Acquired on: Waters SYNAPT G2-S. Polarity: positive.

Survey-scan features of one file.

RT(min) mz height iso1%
9.35 984.258 4.4e2 -
9.35 286.305 4.2e2 -
9.36 685.200 5.6e2 -
9.36 517.167 5.2e2 -
9.36 199.982 4.4e2 -
9.40 446.131 4.3e2 -
9.41 329.102 7.1e2 -
9.41 489.200 6.3e2 -
9.41 528.257 6.0e2 52
9.41 1055.269 4.7e2 -
9.41 599.228 4.2e2 -
9.41 983.254 5.1e2 -
9.41 127.074 4.4e2 -
9.42 270.140 4.4e2 -
9.42 554.285 7.7e2 -
9.42 556.384 4.8e2 -
9.42 397.135 4.7e2 -
9.42 485.204 4.5e2 -
9.42 159.111 4.2e2 -
9.43 493.225 6.2e2 -
9.43 365.099 6.0e2 -
9.43 102.054 4.9e2 -
9.43 275.092 6.3e2 -
9.43 161.091 6.3e2 -
9.43 352.209 5.5e2 -
9.44 338.159 4.8e2 -
9.44 533.238 4.2e2 -
9.44 390.168 4.2e2 -
9.45 762.205 6.2e2 -
9.45 439.210 6.4e2 -
9.46 647.299 6.4e2 -
9.46 483.248 6.2e2 -
9.46 378.159 5.1e2 -
9.46 304.081 4.5e2 -
9.46 202.178 4.3e2 -
9.46 351.150 7.1e2 -
9.46 752.222 6.1e2 -
9.46 910.241 5.0e2 -
9.46 836.220 4.6e2 -
9.46 599.295 4.6e2 -
9.46 168.075 4.5e2 -
9.46 626.326 4.3e2 -
9.47 752.229 4.5e2 -
9.47 252.121 4.5e2 -
9.47 285.330 5.3e2 -
9.47 412.211 4.6e2 -
9.47 440.195 4.4e2 -
9.48 400.137 6.2e2 -
9.48 603.268 5.4e2 -
9.48 610.178 5.6e2 -
9.48 163.073 5.5e2 -
9.48 242.922 4.4e2 -
9.48 278.098 4.2e2 -
9.49 183.082 5.0e2 -
9.49 397.137 4.6e2 -
9.49 501.190 7.2e2 -
9.49 560.222 5.0e2 -
9.51 669.344 4.8e2 -
9.51 696.358 6.3e2 -
9.52 493.319 5.4e2 -
9.52 611.170 4.7e2 -
9.52 480.213 4.4e2 -
9.52 751.223 8.5e2 -
9.52 111.090 8.4e2 -
9.52 195.119 6.7e2 -
9.52 156.075 5.6e2 -
9.52 295.124 5.2e2 -
9.52 687.190 4.9e2 -
9.52 560.234 4.2e2 -
9.53 124.086 5.7e2 -
9.53 329.100 6.6e2 -
9.53 489.182 5.4e2 -
9.53 1057.278 4.8e2 -
9.53 303.101 4.4e2 -
9.54 761.216 5.8e2 -
9.54 283.161 5.0e2 -
9.54 110.070 8.4e2 -
9.54 489.199 6.4e2 -
9.54 983.270 4.9e2 -
9.55 422.189 6.5e2 -
9.55 375.096 5.0e2 -
9.55 1055.290 5.0e2 -
9.55 621.281 4.3e2 -
9.56 554.288 7.7e2 -
9.56 439.213 7.1e2 -
9.56 559.236 6.8e2 -
9.58 462.183 5.0e2 -
9.58 581.279 4.9e2 -
9.58 515.208 4.2e2 -
9.58 909.245 8.6e2 -
9.58 550.243 6.6e2 -
9.58 471.174 6.1e2 -
9.58 405.162 4.7e2 -
9.58 338.161 4.3e2 -
9.59 258.105 6.6e2 -
9.59 510.247 6.0e2 -
9.59 752.227 6.0e2 -
9.59 581.288 5.6e2 -
9.59 272.090 5.1e2 -
9.59 242.276 4.6e2 -
